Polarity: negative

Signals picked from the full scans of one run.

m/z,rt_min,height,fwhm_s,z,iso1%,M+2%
721.017,1.55,1.3e1,3,-,-,-
1158.982,1.55,1.0e1,4,-,-,-
227.025,1.56,2.5e1,5,-,-,-
128.930,1.56,1.1e1,10,-,-,-
620.011,1.56,8.1e0,3,-,-,-
430.007,1.56,2.4e1,6,-,-,-
160.893,1.56,1.0e1,4,-,-,-
1022.146,1.56,1.0e1,4,-,-,-
457.993,1.57,2.5e1,6,-,-,-
251.906,1.58,2.5e1,3,-,-,-
226.881,1.58,2.0e1,6,-,-,-
867.929,1.58,1.1e1,4,-,-,-
1019.253,1.58,1.0e1,3,-,-,-
227.028,1.59,2.2e1,7,-,-,-
540.915,1.59,1.7e1,5,-,-,-
386.016,1.59,1.2e1,4,-,-,-
756.021,1.60,2.7e1,5,-,-,-
832.997,1.60,2.4e1,5,-,-,-
116.926,1.60,2.1e1,9,-,-,-
802.989,1.61,3.8e1,4,-,-,-
152.895,1.61,3.7e1,13,-,-,-
758.012,1.61,1.3e1,6,-,-,-
508.892,1.61,1.2e1,4,-,-,-
168.892,1.62,1.3e1,4,-,-,-
897.939,1.62,2.3e1,6,-,-,-
741.039,1.62,1.8e1,5,-,-,-
721.051,1.62,1.6e1,2,-,-,-
865.048,1.62,1.2e1,5,-,-,-
781.067,1.62,7.1e0,4,-,-,-
757.001,1.63,3.5e1,4,-,-,-
1194.046,1.63,3.2e1,3,-,-,-
773.020,1.63,2.7e1,3,-,-,-
428.950,1.63,2.1e1,6,-,-,-
439.974,1.63,1.8e1,5,-,-,-
837.933,1.63,1.1e1,8,-,-,-
359.611,1.63,9.1e0,4,-,-,-
750.027,1.64,3.4e1,5,-,-,-
1174.081,1.64,1.3e1,7,-,-,-
362.028,1.66,3.9e1,5,-,-,-
523.979,1.66,1.7e1,4,-,-,-
180.002,1.66,1.4e1,5,-,-,-
388.337,1.66,8.1e0,4,-,-,-
1161.031,1.67,4.2e1,8,-,-,-
928.967,1.67,3.0e1,11,-,-,-
153.980,1.67,1.0e1,3,-,-,-
931.969,1.67,8.1e0,4,-,-,-
1159.017,1.67,3.5e1,4,-,-,-
749.070,1.67,2.7e1,4,-,-,-
741.022,1.67,2.5e1,6,-,-,-
116.019,1.67,2.4e1,7,-,-,-
225.983,1.67,1.8e1,4,-,-,-
469.990,1.68,3.4e1,8,-,-,-
227.023,1.68,3.4e1,8,-,-,-
697.114,1.68,3.2e1,5,-,-,-
748.069,1.68,3.0e1,7,-,-,-
757.027,1.68,2.7e1,3,-,-,-
1225.019,1.68,2.3e1,6,-,-,-
1174.065,1.68,2.1e1,9,-,-,-
458.969,1.68,1.8e1,4,-,-,-
161.986,1.69,4.2e1,6,-,-,-
1162.026,1.69,4.0e1,6,-,-,-
468.998,1.69,4.0e1,7,-,-,-
717.055,1.69,2.4e1,10,-,-,-
101.022,1.69,5.1e0,6,-,-,-
822.134,1.70,3.5e1,6,-,-,-
897.958,1.70,2.5e1,4,-,-,-
797.973,1.70,1.8e1,4,-,-,-
520.904,1.70,1.5e1,6,-,-,-
276.992,1.70,1.2e1,5,-,-,-
789.026,1.71,2.8e1,4,-,-,-
899.967,1.71,2.5e1,5,-,-,-
751.029,1.71,1.7e1,5,-,-,-
667.104,1.71,1.6e1,4,-,-,-
833.969,1.71,1.6e1,4,-,-,-
698.133,1.71,1.5e1,4,-,-,-
981.907,1.71,7.1e0,4,-,-,-
434.036,1.71,5.1e0,6,-,-,-
1188.053,1.72,2.3e1,7,-,-,-
827.002,1.72,2.1e1,4,-,-,-
1217.042,1.72,1.9e1,4,-,-,-
1194.982,1.72,1.7e1,3,-,-,-
301.008,1.72,1.6e1,15,-,-,-
721.032,1.72,1.5e1,4,-,-,-
1271.984,1.72,1.5e1,4,-,-,-
894.980,1.72,1.4e1,4,-,-,-
512.912,1.72,1.3e1,5,-,-,-
1199.047,1.72,9.1e0,5,-,-,-
927.971,1.73,3.5e1,6,-,-,-
1225.053,1.73,2.6e1,7,-,-,-
487.963,1.73,1.5e1,4,-,-,-
909.932,1.73,1.5e1,6,-,-,-
834.992,1.73,1.5e1,4,-,-,-
441.868,1.73,1.2e1,5,-,-,-
819.034,1.73,3.1e1,3,-,-,-
308.081,1.73,2.6e1,3,-,-,-
301.001,1.73,2.2e1,4,-,-,-
179.882,1.73,1.2e1,4,-,-,-
505.948,1.73,1.1e1,7,-,-,-
553.014,1.73,8.6e0,5,-,-,-
690.804,1.73,8.1e0,4,-,-,-
408.007,1.74,1.4e1,4,-,-,-
430.009,1.75,1.8e1,7,-,-,-
883.927,1.75,1.5e1,5,-,-,-
191.993,1.75,1.5e1,4,-,-,-
168.895,1.75,1.3e1,3,-,-,-
457.998,1.77,1.7e1,3,-,-,-
126.948,1.77,7.8e0,6,-,-,-
632.178,1.79,8.1e0,3,-,-,-
128.033,1.81,3.2e1,4,-,-,-
927.283,1.81,2.2e1,5,-,-,-
103.921,1.81,1.4e1,3,-,-,-
337.006,1.81,8.3e0,3,-,-,-
146.937,1.81,8.1e0,4,-,-,-
160.887,1.81,6.3e0,7,-,-,-
1045.306,1.82,2.3e1,5,-,-,-
178.850,1.83,4.1e0,3,-,-,-
111.008,1.84,9.1e0,6,-,-,-
120.994,1.84,1.3e1,5,-,-,-
1208.355,1.84,7.1e0,3,-,-,-
183.015,1.85,1.7e1,4,-,-,-
791.258,1.85,1.7e1,4,-,-,-
685.161,1.85,1.2e1,7,-,-,-
989.198,1.85,9.1e0,4,-,-,-
104.926,1.85,4.5e0,4,-,-,-
629.194,1.86,2.9e1,5,-,-,-
103.924,1.86,8.1e0,3,-,-,-
162.982,1.86,5.1e0,5,-,-,-
132.860,1.86,5.1e0,6,-,-,-
145.928,1.87,6.1e0,5,-,-,-
128.965,1.89,1.0e1,4,-,-,-
422.099,1.89,7.1e0,4,-,-,-
128.029,1.89,6.9e0,4,-,-,-
117.019,1.89,3.1e1,3,-,-,-
309.117,1.89,3.0e1,3,-,-,-
344.043,1.89,2.8e1,3,-,-,-
634.122,1.89,1.0e1,5,-,-,-
486.935,1.89,7.1e0,4,-,-,-
1276.200,1.89,5.1e0,2,-,-,-
685.053,1.89,3.0e0,5,-,-,-
172.953,1.90,2.4e1,3,-,-,-
1339.405,1.91,3.8e1,4,-,-,-
116.928,1.91,1.9e1,14,-,-,-
1060.342,1.91,1.2e1,5,-,-,-
162.895,1.91,1.0e1,4,-,-,-
362.113,1.91,6.1e0,6,-,-,-
161.044,1.92,9.1e0,5,-,-,-
111.012,1.92,8.1e0,6,-,-,-
779.224,1.93,2.8e1,5,-,-,-
160.895,1.93,6.5e0,4,-,-,-
565.044,1.94,2.7e1,2,-,-,-
102.947,1.94,1.4e1,3,-,-,-
359.003,1.95,1.2e1,4,-,-,-
272.088,1.95,6.1e0,5,-,-,-
698.093,1.96,1.3e1,4,-,-,-
360.026,1.97,1.3e1,5,-,-,-
128.033,1.98,3.4e1,3,-,-,-
130.086,1.98,3.0e1,3,-,-,-
260.027,1.98,2.2e1,3,-,-,-
1243.393,1.99,1.4e1,5,-,-,-
171.077,1.99,1.0e1,5,-,-,-
618.966,1.99,3.0e0,6,-,-,-
1548.488,2.00,3.9e1,7,-,-,-
1386.415,2.00,3.4e1,5,-,-,-
116.924,2.00,1.7e1,3,-,-,-
102.950,2.00,1.4e1,4,-,-,-
520.984,2.00,1.0e1,4,-,-,-
387.072,2.00,1.2e1,3,-,-,-
1387.397,2.00,1.1e1,3,-,-,-
502.964,2.01,1.4e1,5,-,-,-
934.290,2.02,1.2e1,2,-,-,-
173.868,2.02,5.1e0,4,-,-,-
935.294,2.03,2.6e1,4,-,-,-
1160.844,2.03,2.3e1,5,1,49,-
565.042,2.03,2.1e1,6,-,-,-
649.084,2.03,5.1e0,3,-,-,-
183.016,2.04,2.3e1,17,-,-,-
1232.872,2.04,1.2e1,2,-,-,-
701.088,2.04,6.1e0,5,-,-,-
112.985,2.04,4.1e0,5,-,-,-
130.088,2.05,2.2e1,4,-,-,-
389.040,2.05,1.9e1,4,-,-,-
937.289,2.05,5.1e0,7,-,-,-
1008.798,2.05,5.1e0,8,2,140,-
138.020,2.05,3.0e0,5,-,-,-
612.136,2.05,2.6e1,3,-,-,-
186.023,2.05,1.8e1,3,-,-,-
1313.390,2.06,2.7e1,4,2,81,-
146.939,2.06,7.1e0,4,-,-,-
113.025,2.07,3.9e1,11,-,-,-
1314.410,2.07,2.1e1,4,-,-,-
1242.371,2.07,1.7e1,3,-,-,-
1007.788,2.07,1.6e1,4,-,-,-
1128.817,2.07,1.1e1,2,-,-,-
103.923,2.07,8.8e0,7,-,-,-
742.220,2.07,8.4e0,4,-,-,-
774.208,2.07,6.7e0,3,-,-,-
358.027,2.08,3.2e1,6,-,-,-
1081.322,2.08,1.6e1,4,-,-,-
1106.801,2.08,7.1e0,6,2,114,-
145.930,2.08,6.1e0,4,-,-,-
1240.348,2.08,5.1e0,4,-,-,-
1091.819,2.08,4.1e0,3,-,-,-
389.034,2.09,1.1e1,4,-,-,-
1097.265,2.09,4.1e0,3,-,-,-
1007.286,2.10,3.3e1,4,-,-,-
1233.867,2.10,3.2e1,5,-,-,-
1151.333,2.10,2.5e1,4,2,120,-
1281.849,2.10,1.2e1,5,-,-,-
1538.958,2.10,1.0e1,2,-,-,-
1234.395,2.11,1.4e1,4,-,-,-
1161.830,2.11,6.1e0,4,-,-,-
1323.405,2.11,3.6e1,5,1,69,-
1304.377,2.11,2.0e1,3,-,-,-
926.763,2.11,1.6e1,4,-,-,-
1413.417,2.11,9.4e0,4,-,-,-
661.690,2.11,8.0e0,3,-,-,-
953.246,2.11,6.4e0,3,-,-,-
490.935,2.11,4.1e0,4,-,-,-
1178.296,2.12,8.1e0,3,-,-,-
559.193,2.13,2.5e1,2,-,-,-
1457.939,2.14,1.8e1,3,-,-,-
390.039,2.14,1.1e1,4,-,-,-
1566.415,2.14,7.1e0,5,-,-,-
1484.893,2.14,6.1e0,6,-,-,-
1692.018,2.15,2.9e1,2,-,-,-
1619.986,2.15,1.2e1,2,-,-,-
159.891,2.15,4.1e0,6,-,-,-
1693.549,2.16,1.9e1,4,-,-,-
1637.410,2.16,6.1e0,3,-,-,-
1692.495,2.16,2.6e1,7,1,50,-
103.921,2.16,1.1e1,8,-,-,-
117.926,2.16,4.1e0,4,-,-,-
613.143,2.17,9.1e0,8,-,-,-
1458.892,2.17,5.1e0,3,-,-,-
926.286,2.18,1.9e1,5,-,-,-
102.948,2.18,1.8e1,4,-,-,-
1387.925,2.20,5.8e0,5,-,-,-
396.032,2.21,2.1e1,4,-,-,-
1457.949,2.21,1.2e1,3,-,-,-
447.992,2.22,3.0e1,2,-,-,-
696.120,2.22,1.6e1,4,-,-,-
128.926,2.22,6.1e0,3,-,-,-
101.024,2.22,5.1e0,4,-,-,-
292.982,2.27,3.3e1,4,-,-,-
1136.171,2.27,3.2e1,3,-,-,-
583.039,2.27,2.4e1,4,-,-,-
373.664,2.28,4.3e1,3,-,-,-
373.431,2.28,4.0e1,4,-,-,-
566.070,2.28,3.4e1,4,-,-,-
1182.067,2.28,3.3e1,4,-,-,-
750.099,2.28,2.6e1,3,-,-,-
792.143,2.28,2.0e1,5,-,-,-
163.061,2.29,3.2e1,4,-,-,-
191.998,2.29,2.6e1,3,-,-,-
128.931,2.29,2.3e1,5,-,-,-
408.034,2.30,1.6e1,6,-,-,-
900.981,2.30,1.5e1,3,-,-,-
392.025,2.31,2.2e1,3,-,-,-
882.967,2.31,1.1e1,3,-,-,-
522.936,2.32,3.9e1,4,-,-,-
210.896,2.32,1.1e1,3,-,-,-
152.896,2.33,3.6e1,3,-,-,-
247.841,2.33,2.8e1,6,-,-,-
147.066,2.33,2.6e1,3,-,-,-
427.966,2.33,2.2e1,3,-,-,-
414.010,2.33,2.1e1,4,-,-,-
468.964,2.33,2.0e1,4,-,-,-
184.868,2.33,1.8e1,5,-,-,-
1546.498,2.34,6.1e0,3,-,-,-
284.120,2.35,1.8e1,4,-,-,-
388.046,2.36,3.3e1,6,-,-,-
102.950,2.36,1.2e1,5,-,-,-
1392.925,2.36,9.1e0,4,-,-,-
116.929,2.37,2.4e1,20,-,-,-
161.041,2.37,2.0e1,4,-,-,-
1399.467,2.37,8.1e0,5,-,-,-
536.119,2.38,1.4e1,3,-,-,-
175.065,2.38,7.1e0,3,-,-,-
116.927,2.38,2.2e1,17,-,-,-
562.980,2.39,2.8e1,2,-,-,-
402.046,2.40,1.1e1,6,-,-,-
1086.310,2.41,6.1e0,4,-,-,-
181.032,2.42,2.3e1,3,-,-,-
234.974,2.42,2.2e1,3,-,-,-
195.032,2.42,1.6e1,4,-,-,-
100.938,2.42,6.1e0,5,-,-,-
390.039,2.42,3.0e0,4,-,-,-
611.140,2.43,2.2e1,16,-,-,-
381.082,2.43,1.6e1,2,-,-,-
511.973,2.43,6.1e0,3,-,-,-
462.979,2.43,5.1e0,4,-,-,-
388.039,2.44,3.0e1,5,-,-,-
565.042,2.44,1.9e1,6,-,-,-
349.017,2.44,2.6e1,3,-,-,-
358.025,2.44,1.1e1,3,-,-,-
178.979,2.45,7.1e0,4,-,-,-
118.989,2.45,6.1e0,4,-,-,-
161.042,2.46,2.4e1,4,-,-,-
536.028,2.46,1.5e1,3,-,-,-
161.046,2.47,4.1e1,5,-,-,-
101.026,2.47,2.0e1,2,-,-,-
183.016,2.47,1.4e1,8,-,-,-
103.921,2.49,1.2e1,5,-,-,-
111.008,2.49,8.1e0,3,-,-,-
137.011,2.50,4.2e1,4,-,-,-
310.122,2.50,1.2e1,3,-,-,-
103.917,2.52,1.1e1,8,-,-,-
160.894,2.52,5.1e0,7,-,-,-
385.111,2.53,7.4e0,5,-,-,-
156.891,2.53,6.1e0,6,-,-,-
113.020,2.54,8.0e0,6,-,-,-
306.074,2.55,9.1e0,10,-,-,-
217.868,2.55,5.6e0,4,-,-,-
101.020,2.55,4.1e0,5,-,-,-
177.039,2.57,1.1e1,3,-,-,-
1246.394,2.57,8.1e0,4,-,-,-
160.894,2.57,5.1e0,7,-,-,-
495.029,2.58,3.1e1,4,-,-,-
509.014,2.58,9.8e0,3,-,-,-
534.097,2.59,2.2e1,3,-,-,-
1270.382,2.59,5.1e0,5,-,-,-
727.201,2.60,7.1e0,3,-,-,-
100.934,2.60,6.1e0,5,-,-,-
272.085,2.60,4.1e0,4,-,-,-
389.028,2.61,1.4e1,5,-,-,-
183.010,2.61,1.1e1,6,-,-,-
111.010,2.61,7.2e0,4,-,-,-
1107.332,2.61,4.1e0,5,-,-,-
161.044,2.62,1.2e1,5,-,-,-
134.983,2.62,7.1e0,9,-,-,-
162.896,2.62,3.0e0,2,-,-,-
114.058,2.66,1.8e1,4,-,-,-
368.996,2.66,4.1e1,4,-,-,-
403.048,2.66,3.9e1,3,-,-,-
665.087,2.66,1.9e1,3,-,-,-
417.976,2.66,1.0e1,3,-,-,-
653.902,2.66,5.1e0,4,-,-,-
439.936,2.67,2.2e1,3,-,-,-
544.056,2.67,1.2e1,2,-,-,-
565.046,2.67,1.0e1,3,-,-,-
376.055,2.68,4.2e1,3,-,-,-
388.034,2.68,2.5e1,7,-,-,-
263.019,2.68,7.1e0,3,-,-,-
102.950,2.71,1.6e1,11,-,-,-
1406.438,2.71,5.1e0,4,-,-,-
479.047,2.73,1.4e1,2,-,-,-
146.935,2.74,1.1e1,3,-,-,-
103.921,2.75,1.4e1,4,-,-,-
611.145,2.77,1.4e1,3,-,-,-
103.919,2.78,1.0e1,5,-,-,-
385.066,2.79,2.1e1,3,-,-,-
373.033,2.79,1.7e1,3,-,-,-
173.869,2.79,9.1e0,6,-,-,-
339.122,2.80,2.7e1,3,-,-,-
505.091,2.80,1.5e1,3,-,-,-
175.056,2.81,4.1e0,4,-,-,-
359.003,2.83,1.6e1,3,-,-,-
503.934,2.83,1.6e1,2,-,-,-
159.895,2.83,4.1e0,3,-,-,-
505.922,2.83,4.1e0,4,-,-,-
137.011,2.85,4.0e1,12,-,-,-
833.280,2.86,1.8e1,3,-,-,-
173.864,2.86,7.6e0,3,-,-,-
626.985,2.86,7.1e0,4,-,-,-
226.883,2.87,8.1e0,5,-,-,-
162.898,2.87,6.1e0,4,-,-,-
197.046,2.88,4.3e1,3,-,-,-
116.929,2.88,2.4e1,15,-,-,-
532.008,2.88,5.1e0,4,-,-,-
102.947,2.90,1.7e1,15,-,-,-
145.933,2.90,6.1e0,3,-,-,-
373.050,2.92,1.5e1,5,-,-,-
847.313,2.92,9.3e0,5,-,-,-
112.986,2.92,5.1e0,3,-,-,-
179.055,2.93,1.0e1,3,-,-,-
145.937,2.93,8.7e0,4,-,-,-
100.930,2.93,3.0e0,3,-,-,-
587.136,2.94,4.1e0,5,-,-,-
134.985,2.96,6.1e0,3,-,-,-
746.087,2.97,3.4e1,2,-,-,-
811.082,2.97,3.4e1,3,-,-,-
456.025,2.97,2.2e1,3,-,-,-
482.981,2.97,2.1e1,4,-,-,-
773.120,2.98,4.2e1,3,-,-,-
168.892,2.98,9.1e0,3,-,-,-
479.099,2.99,1.1e1,4,-,-,-
101.021,2.99,5.1e0,4,-,-,-
977.329,3.00,1.3e1,5,-,-,-
1155.419,3.00,1.0e1,3,-,-,-
173.866,3.02,9.8e0,3,-,-,-
101.943,3.02,5.1e0,7,-,-,-
115.921,3.02,4.1e0,4,-,-,-
728.159,3.03,7.1e0,4,-,-,-
112.989,3.04,5.1e0,5,-,-,-
620.009,3.04,5.1e0,4,-,-,-
116.928,3.05,2.0e1,7,-,-,-
390.130,3.07,7.1e0,4,-,-,-
146.935,3.08,1.3e1,6,-,-,-
190.923,3.08,6.1e0,6,-,-,-
162.983,3.10,9.1e0,3,-,-,-
